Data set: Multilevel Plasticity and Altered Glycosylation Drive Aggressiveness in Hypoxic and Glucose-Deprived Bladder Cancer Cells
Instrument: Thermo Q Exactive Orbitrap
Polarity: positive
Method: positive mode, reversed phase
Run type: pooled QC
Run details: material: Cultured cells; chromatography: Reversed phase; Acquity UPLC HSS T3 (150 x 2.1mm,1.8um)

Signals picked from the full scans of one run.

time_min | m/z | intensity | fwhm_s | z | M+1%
2.07 | 705.795 | 9.9e4 | 10 | - | -
2.07 | 143.030 | 6.5e4 | 13 | - | -
2.07 | 125.979 | 5.7e4 | 11 | - | -
2.07 | 98.508 | 5.7e4 | 18 | - | -
2.09 | 148.112 | 1.4e5 | 24 | - | -
2.09 | 208.955 | 1.2e5 | 164 | - | -
2.09 | 154.978 | 8.2e4 | 44 | - | -
2.09 | 241.083 | 8.2e4 | 9 | - | -
2.09 | 371.101 | 7.3e4 | 9 | - | -
2.09 | 127.021 | 6.9e4 | 24 | - | -
2.09 | 215.164 | 6.4e4 | 10 | - | -
2.11 | 244.947 | 7.3e4 | 18 | - | -
2.11 | 140.115 | 7.3e4 | 6 | - | -
2.11 | 107.072 | 6.8e4 | 11 | - | -
2.13 | 344.228 | 2.1e5 | 8 | - | -
2.13 | 162.071 | 1.9e5 | 191 | - | -
2.13 | 185.118 | 1.1e5 | 33 | - | -
2.13 | 203.059 | 6.7e4 | 75 | - | -
2.13 | 242.035 | 6.6e4 | 10 | - | -
2.13 | 141.914 | 6.4e4 | 53 | - | -
2.13 | 119.989 | 5.7e4 | 13 | - | -
2.15 | 90.009 | 2.6e5 | 16 | - | -
2.15 | 502.262 | 1.6e5 | 6 | - | -
2.15 | 109.076 | 6.6e4 | 39 | - | -
2.15 | 149.060 | 5.6e4 | 14 | - | -
2.17 | 109.023 | 3.0e5 | 13 | - | -
2.17 | 135.980 | 1.7e5 | 9 | - | -
2.17 | 113.932 | 1.6e5 | 9 | - | -
2.17 | 347.817 | 7.9e4 | 16 | - | -
2.17 | 200.972 | 5.7e4 | 9 | - | -
2.19 | 136.031 | 1.9e5 | 24 | - | -
2.19 | 299.913 | 1.2e5 | 240 | - | -
2.19 | 131.086 | 9.1e4 | 80 | - | -
2.19 | 156.138 | 6.5e4 | 19 | - | -
2.19 | 142.004 | 6.4e4 | 19 | - | -
2.19 | 202.102 | 6.2e4 | 13 | - | -
2.19 | 234.947 | 5.9e4 | 18 | - | -
2.19 | 181.159 | 5.6e4 | 33 | - | -
2.21 | 223.154 | 3.5e5 | 6 | - | -
2.21 | 388.254 | 2.5e5 | 5 | - | -
